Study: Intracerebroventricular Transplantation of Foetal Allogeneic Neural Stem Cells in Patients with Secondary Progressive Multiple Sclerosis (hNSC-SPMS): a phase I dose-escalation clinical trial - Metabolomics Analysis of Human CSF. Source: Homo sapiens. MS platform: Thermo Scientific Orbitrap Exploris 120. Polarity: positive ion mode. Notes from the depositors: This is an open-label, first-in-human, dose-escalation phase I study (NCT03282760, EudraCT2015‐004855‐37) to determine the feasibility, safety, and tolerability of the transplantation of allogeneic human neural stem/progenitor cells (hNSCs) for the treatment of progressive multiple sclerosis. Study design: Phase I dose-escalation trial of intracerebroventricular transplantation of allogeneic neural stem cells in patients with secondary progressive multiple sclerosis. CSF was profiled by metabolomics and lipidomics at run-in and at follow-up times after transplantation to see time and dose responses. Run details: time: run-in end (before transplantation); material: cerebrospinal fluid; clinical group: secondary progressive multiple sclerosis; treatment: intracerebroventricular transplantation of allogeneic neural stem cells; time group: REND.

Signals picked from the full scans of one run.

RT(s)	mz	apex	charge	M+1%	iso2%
116	127.1119	1.2e5	-	-	-
116	667.1770	1.2e5	-	-	-
116	227.1642	9.5e4	-	-	-
116	125.5356	7.1e4	-	-	-
116	145.1223	6.2e4	-	-	-
116	68.9935	6.3e5	-	-	-
116	345.2272	3.6e5	-	-	-
116	186.9810	1.6e5	-	-	-
116	119.0295	1.6e5	-	-	-
116	520.3400	1.4e5	-	-	-
116	418.7575	8.5e4	-	-	-
116	217.0343	5.9e4	-	-	-
116	180.9898	7.1e5	-	-	-
116	139.9633	3.4e5	-	-	-
116	302.0200	3.1e5	-	-	-
116	183.9856	3.0e5	-	-	-
116	223.9884	2.9e5	-	-	-
116	297.2425	2.6e5	-	-	-
116	201.9910	2.5e5	-	-	-
116	109.5243	2.4e5	-	-	-
116	138.9954	2.3e5	-	-	-
116	139.9880	2.2e5	-	-	-
116	433.2977	2.1e5	-	-	-
116	199.1693	1.9e5	-	-	-
116	181.9882	1.5e5	-	-	-
116	858.4947	1.4e5	-	-	-
116	304.8944	1.4e5	-	-	-
116	200.0004	1.4e5	-	-	-
116	200.9957	1.3e5	-	-	-
116	803.5004	1.2e5	-	-	-
116	224.0117	1.1e5	-	-	-
116	634.1513	1.1e5	-	-	-
116	157.9738	9.5e4	-	-	-
116	185.9834	8.8e4	-	-	-
116	209.9460	8.7e4	-	-	-
116	97.9689	8.4e4	-	-	-
117	150.0444	5.5e5	-	-	-
117	169.0347	4.5e5	-	-	-
117	166.1121	4.2e5	-	-	-
117	191.0710	3.7e5	-	-	-
117	400.7664	3.6e5	-	-	-
117	192.0507	2.7e5	-	-	-
117	432.2576	1.9e5	-	-	-
117	195.9934	1.8e5	-	-	-
117	479.7133	1.6e5	2	66	-
117	413.7558	1.3e5	-	-	-
117	98.0161	1.0e5	-	-	-
117	207.5023	9.9e4	-	-	-
117	255.1956	6.5e4	-	-	-
117	285.2424	6.4e4	-	-	-
117	115.0759	5.4e4	-	-	-
117	630.1925	1.4e5	-	-	-
117	279.1203	8.0e4	-	-	-
117	270.2144	5.0e4	-	-	-
117	359.1666	4.9e4	-	-	-
117	107.0705	2.0e5	-	-	-
117	429.2131	1.4e5	-	-	-
117	465.1277	1.3e5	-	-	-
117	313.2373	1.2e5	-	-	-
117	89.0599	1.1e5	-	-	-
117	371.2404	1.0e5	-	-	-
117	263.0578	9.7e4	-	-	-
117	413.2665	9.2e4	-	-	-
117	398.7668	1.8e5	-	-	-
117	798.0311	1.7e5	-	-	-
117	411.7585	1.6e5	2	57	-
117	129.5431	1.3e5	-	-	-
117	202.0161	1.2e5	-	-	-
117	131.0350	1.1e5	-	-	-
117	401.7621	9.7e4	-	-	-
117	445.2655	9.2e4	-	-	-
117	197.1172	7.5e4	-	-	-
118	419.2497	7.2e5	-	-	-
118	432.7638	5.4e5	1	28	-
118	177.1274	5.4e5	-	-	-
118	367.2091	3.3e5	-	-	-
118	379.2506	3.2e5	-	-	-
118	544.3398	1.8e5	-	-	-
118	772.5496	1.5e5	-	-	-
118	417.7504	1.1e5	-	-	-
118	229.1410	7.0e5	-	-	-
118	207.1590	3.3e5	-	-	-
118	405.7504	3.0e5	2	65	-
118	327.2167	2.7e5	-	-	-
118	431.7559	2.5e5	-	-	-
118	629.1955	2.3e5	-	-	-
118	205.0171	2.3e5	-	-	-
118	119.0138	2.0e5	-	-	-
118	130.5217	1.7e5	-	-	-
118	147.9774	1.6e5	-	-	-
118	410.7506	1.2e5	-	-	-
118	139.0410	9.4e4	-	-	-
118	406.2743	8.8e4	-	-	-
118	731.0369	8.4e4	-	-	-
118	211.1692	8.2e4	-	-	-
118	813.0546	6.8e4	-	-	-
118	478.3297	2.1e5	-	-	-
118	413.7797	1.6e5	2	62	-
118	427.2610	1.4e5	-	-	-
118	112.5196	1.3e5	-	-	-
118	335.1670	1.3e5	-	-	-
118	171.1016	8.9e4	-	-	-
118	122.9697	6.9e4	-	-	-
118	298.2458	6.4e4	-	-	-
119	115.0731	7.0e5	-	-	-
119	392.2586	4.7e5	2	42	-
119	91.0575	2.7e5	-	-	-
119	798.5364	2.2e5	-	-	-
119	408.7592	2.0e5	-	-	-
119	269.1384	1.6e5	-	-	-
119	163.9905	1.5e5	-	-	-
119	419.7659	1.4e5	-	-	-
119	349.2584	1.3e5	-	-	-
119	401.2667	1.0e5	-	-	-
119	131.0888	9.3e4	-	-	-
119	211.1327	8.5e4	-	-	-
119	760.0419	8.4e4	-	-	-
119	428.7708	7.7e4	-	-	-
119	113.0711	5.0e4	-	-	-
119	73.0467	3.3e5	-	-	-
119	111.0806	9.4e4	-	-	-
119	227.1279	6.0e4	-	-	-
119	424.7665	1.7e5	2	65	-
119	420.2899	1.4e5	2	69	-
119	139.0754	1.4e5	-	-	-
119	420.2772	1.1e5	-	-	-
119	102.5093	9.0e4	-	-	-
119	783.1874	7.4e4	-	-	-
119	703.2149	6.2e4	-	-	-
119	257.2112	5.8e4	-	-	-
119	408.2579	6.1e5	-	-	-
119	99.5130	4.2e5	-	-	-
119	759.0364	2.2e5	-	-	-
119	393.7402	1.6e5	-	-	-
119	771.5414	1.6e5	2	102	-
119	434.3057	1.3e5	-	-	-
119	379.7524	1.3e5	-	-	-
119	399.2672	9.8e4	-	-	-
119	282.2792	9.7e4	-	-	-
119	745.5580	9.6e4	-	-	-
119	770.0323	9.6e4	2	133	-
119	796.5265	8.7e4	-	-	-
119	773.0523	6.8e4	-	-	-
120	420.2578	4.7e5	-	-	-
120	758.0323	2.5e5	-	-	-
120	376.2020	2.2e5	-	-	-
120	797.5294	2.2e5	-	-	-
120	811.5451	1.5e5	2	79	-
120	444.7637	1.4e5	2	90	-
120	99.0806	1.1e5	-	-	-
120	434.2732	8.5e4	-	-	-
120	538.1455	8.3e4	-	-	-
120	311.2216	7.8e4	-	-	-
120	245.2111	6.7e4	-	-	-
120	90.5069	2.6e5	-	-	-
120	786.5377	2.4e5	-	-	-
120	433.7993	1.3e5	-	-	-
120	730.5354	1.1e5	-	-	-
120	200.0004	7.1e4	-	-	-
120	788.0436	7.0e4	-	-	-
120	161.0961	3.5e5	-	-	-
120	799.0385	1.6e5	2	141	-
120	314.2772	8.7e4	-	-	-
120	327.2531	8.2e4	-	-	-
120	422.2726	7.1e4	-	-	-
120	784.0471	6.1e4	-	-	-
120	158.9627	5.5e4	-	-	-
120	226.1801	6.6e5	-	-	-
120	244.1908	5.0e5	-	-	-
120	731.6079	4.7e5	-	-	-
120	151.1230	4.3e5	-	-	-
120	250.6189	2.0e5	-	-	-
120	800.5498	1.8e5	-	-	-
120	735.5742	1.4e5	-	-	-
120	754.0605	1.4e5	-	-	-
120	158.0964	1.1e5	-	-	-
120	200.9723	9.0e4	-	-	-
120	668.1773	7.8e4	-	-	-
120	241.1798	6.1e4	-	-	-
121	230.1057	2.6e5	-	-	-
121	433.2655	2.6e5	-	-	-
121	422.3114	2.3e5	-	-	-
121	357.3018	2.3e5	-	-	-
121	391.2844	2.3e5	-	-	-
121	717.5912	1.8e5	-	-	-
121	362.2256	9.3e4	-	-	-
121	344.7905	8.7e4	-	-	-
121	87.0805	7.4e4	-	-	-
121	430.7482	5.6e4	-	-	-
121	186.1308	4.0e5	-	-	-
121	171.1492	2.7e5	-	-	-
121	787.0376	1.9e5	-	-	-
121	812.5512	1.4e5	-	-	-
121	733.6133	8.5e4	-	-	-
121	521.1185	7.9e4	-	-	-
121	352.7928	3.7e5	-	-	-
121	785.5298	2.6e5	2	97	-
121	771.0389	1.3e5	-	-	-
121	822.6373	8.2e4	-	-	-
121	753.5886	7.8e4	-	-	-
121	167.1066	7.2e4	-	-	-
121	391.3327	4.9e4	-	-	-
121	145.0759	3.9e5	-	-	-
121	384.3249	1.6e5	-	-	-
121	496.3400	1.2e5	-	-	-
121	137.1075	9.3e4	-	-	-
121	90.0551	7.2e4	-	-	-
121	197.1536	6.3e4	-	-	-
121	143.0340	6.1e4	-	-	-
121	284.2949	4.6e4	-	-	-
122	161.0812	2.9e5	-	-	-
122	753.5562	1.6e5	1	59	-
122	90.5070	1.5e5	-	-	-
122	407.3460	1.1e5	-	-	-
122	353.2941	7.8e4	-	-	-
122	427.7629	7.7e4	-	-	-
122	300.2615	6.6e4	-	-	-
122	813.5578	6.1e4	-	-	-
122	851.5582	5.8e4	-	-	-
122	406.2744	5.0e4	-	-	-
122	114.9672	5.0e4	-	-	-
122	811.6693	4.9e5	-	-	-
122	732.6104	2.7e5	-	-	-
122	836.6158	2.3e5	1	53	-
122	742.5762	1.9e5	-	-	-
122	744.5556	1.8e5	-	-	-
122	800.0466	1.7e5	-	-	-
122	132.5313	1.7e5	-	-	-
122	199.1304	1.5e5	-	-	-
122	357.8031	1.2e5	-	-	-
122	418.2512	7.5e4	-	-	-
122	859.4980	6.8e4	-	-	-
122	690.1604	6.7e4	-	-	-
122	184.0733	2.2e5	-	-	-
122	814.6883	1.9e5	1	38	-
122	230.2479	1.6e5	-	-	-
122	747.6100	1.4e5	-	-	-
122	778.2313	1.4e5	1	43	-
122	398.3407	1.2e5	-	-	-
122	393.3302	1.1e5	-	-	-
122	88.0758	9.9e4	-	-	-
122	370.3090	9.8e4	-	-	-
122	479.3333	5.5e4	-	-	-
123	769.5943	3.6e5	-	-	-
123	68.9935	2.6e5	-	-	-
123	227.2006	2.5e5	-	-	-
123	406.3381	1.6e5	-	-	-
123	397.3247	1.2e5	-	-	-
123	169.1223	8.9e4	-	-	-
123	502.4986	8.8e4	-	-	-
123	428.7706	7.8e4	-	-	-
123	755.0675	7.8e4	-	-	-
123	112.5197	7.3e4	-	-	-
123	147.9837	7.8e5	-	-	-
123	357.0493	3.7e5	1	26	-
123	415.0524	3.2e5	1	32	-
123	131.0351	1.2e5	-	-	-
123	823.5453	7.1e4	-	-	-
123	215.1641	6.5e4	-	-	-
123	703.2143	6.5e4	-	-	-
123	362.2254	6.1e4	-	-	-
123	821.0326	4.7e4	-	-	-
123	283.1905	8.2e4	-	-	-
123	689.1623	7.9e4	-	-	-
123	209.1536	5.1e5	-	-	-
123	785.6531	3.9e5	1	50	-
123	734.5712	2.9e5	-	-	-
123	706.5840	1.5e5	-	-	-
123	745.5946	1.3e5	-	-	-
123	247.1666	1.3e5	-	-	-
123	397.8343	9.4e4	-	-	-
123	214.1802	9.2e4	-	-	-
123	790.6229	7.7e4	-	-	-
123	789.5606	6.9e4	-	-	-
123	742.0639	6.4e4	-	-	-
123	420.2899	5.9e4	-	-	-
123	183.1015	5.1e4	-	-	-
124	813.6853	3.6e5	-	-	-
124	753.0549	2.0e5	-	-	-
124	770.6066	1.8e5	-	-	-
124	777.2333	1.7e5	-	-	-
124	375.2119	9.7e4	-	-	-
124	743.0696	9.6e4	-	-	-
124	327.2144	6.1e4	-	-	-
124	561.1286	5.6e4	-	-	-
124	812.6165	5.9e5	-	-	-
124	213.6005	4.5e5	2	30	-
124	228.2686	3.2e5	-	-	-
124	688.1622	1.5e5	-	-	-
124	772.6211	9.8e4	-	-	-
124	125.0962	7.9e4	-	-	-
124	773.0508	6.2e4	-	-	-
124	313.2374	7.5e5	1	28	-
124	768.5911	7.4e5	-	-	-
124	356.2936	4.8e5	2	40	-
124	387.2742	3.1e5	-	-	-
124	744.5913	3.0e5	-	-	-
124	812.6724	2.4e5	-	-	-
124	185.1172	1.2e5	-	-	-
124	426.1939	1.1e5	-	-	-
124	235.1304	9.7e4	-	-	-
124	350.2935	7.6e4	-	-	-
124	821.6250	6.9e4	-	-	-
124	765.5582	6.2e4	-	-	-
124	820.0251	6.2e4	-	-	-
124	165.1274	4.5e4	-	-	-
124	794.6063	7.5e5	1	52	-
124	302.3054	6.2e5	-	-	-
124	299.0618	3.2e5	-	-	-
124	339.0542	2.3e5	-	-	-
124	227.0260	2.0e5	-	-	-
124	113.0711	1.9e5	-	-	-
124	318.3004	1.6e5	-	-	-
124	218.0207	1.5e5	-	-	-
124	564.7805	1.4e5	1	38	-
124	370.9917	1.2e5	-	-	-
124	322.0778	1.2e5	-	-	-
124	799.6692	1.0e5	-	-	-
124	371.3162	9.8e4	-	-	-
124	251.2006	6.2e4	-	-	-
124	211.1693	6.1e4	-	-	-
124	143.1068	5.8e4	-	-	-
124	353.8007	5.1e4	-	-	-
124	119.0295	4.5e4	-	-	-
124	731.0367	4.4e4	-	-	-
125	258.2792	4.6e5	-	-	-
125	200.0740	4.3e5	-	-	-
125	746.6071	2.2e5	-	-	-
125	397.3327	1.5e5	-	-	-
125	537.1500	5.3e4	-	-	-
125	743.5778	1.2e5	-	-	-
125	199.1693	1.2e5	-	-	-
125	820.5838	1.0e5	1	57	-
125	406.8397	8.6e4	-	-	-
125	384.8267	8.2e4	-	-	-
125	806.0611	7.3e4	-	-	-
125	718.5945	6.6e4	-	-	-
125	370.8108	5.5e4	-	-	-
125	141.9834	4.9e4	-	-	-
125	225.1849	4.8e4	-	-	-
125	755.6065	4.5e4	-	-	-
125	174.1277	1.8e5	-	-	-
125	421.7670	6.7e4	-	-	-
125	336.3262	6.5e4	-	-	-
125	151.1118	5.9e4	-	-	-
125	146.0811	4.6e4	-	-	-
126	161.0812	2.1e5	-	-	-
126	99.5124	2.1e5	-	-	-
126	522.3557	1.0e5	-	-	-
126	819.6088	1.0e5	-	-	-
126	100.1123	8.3e4	-	-	-
126	407.8476	6.4e4	-	-	-
126	413.7797	5.3e4	-	-	-
126	781.0534	2.8e5	-	-	-
126	136.0216	2.8e5	-	-	-
126	767.0688	1.2e5	-	-	-
126	214.2529	8.1e4	-	-	-
126	773.6248	6.1e4	-	-	-
126	410.7506	5.4e4	-	-	-
126	365.2988	2.0e5	2	55	-
126	155.1430	7.3e4	-	-	-
126	821.0846	6.0e4	2	96	-
126	805.0544	4.6e4	-	-	-
126	795.0693	3.1e5	-	-	-
126	776.2329	2.5e5	-	-	-
126	261.1098	2.4e5	-	-	-
126	794.0614	2.0e5	-	-	-
126	807.0692	1.4e5	-	-	-
126	822.6376	1.2e5	-	-	-
126	814.6258	1.2e5	-	-	-
126	270.3156	1.1e5	-	-	-
126	742.0635	9.0e4	-	-	-
126	155.1066	8.3e4	-	-	-
126	766.0609	7.8e4	-	-	-
126	379.3144	5.0e4	-	-	-
126	229.1410	5.0e4	-	-	-
126	810.0923	4.8e4	-	-	-
126	300.2614	4.7e4	-	-	-
126	834.0416	4.5e4	-	-	-
127	250.1777	1.4e5	-	-	-
127	772.0760	9.8e4	-	-	-
127	741.1958	9.2e4	-	-	-
127	298.2458	6.1e4	-	-	-
127	228.1958	6.7e5	-	-	-
127	167.1067	1.1e5	-	-	-
127	772.5858	5.5e5	1	48	-
127	796.6225	2.5e5	1	54	-
127	797.5896	1.3e5	1	72	-
127	139.1118	1.2e5	-	-	-
127	809.6536	1.1e5	1	77	-
127	820.6218	9.8e4	-	-	-
127	152.0473	5.7e4	-	-	-
127	823.6409	4.5e4	-	-	-
127	766.5753	7.1e5	1	49	-
127	225.0429	6.7e5	-	-	-
127	207.0321	6.6e5	-	-	-
127	730.5947	5.2e5	-	-	-
127	180.9898	4.7e5	-	-	-
127	754.5363	4.3e5	1	40	-
127	226.9514	4.0e5	-	-	-
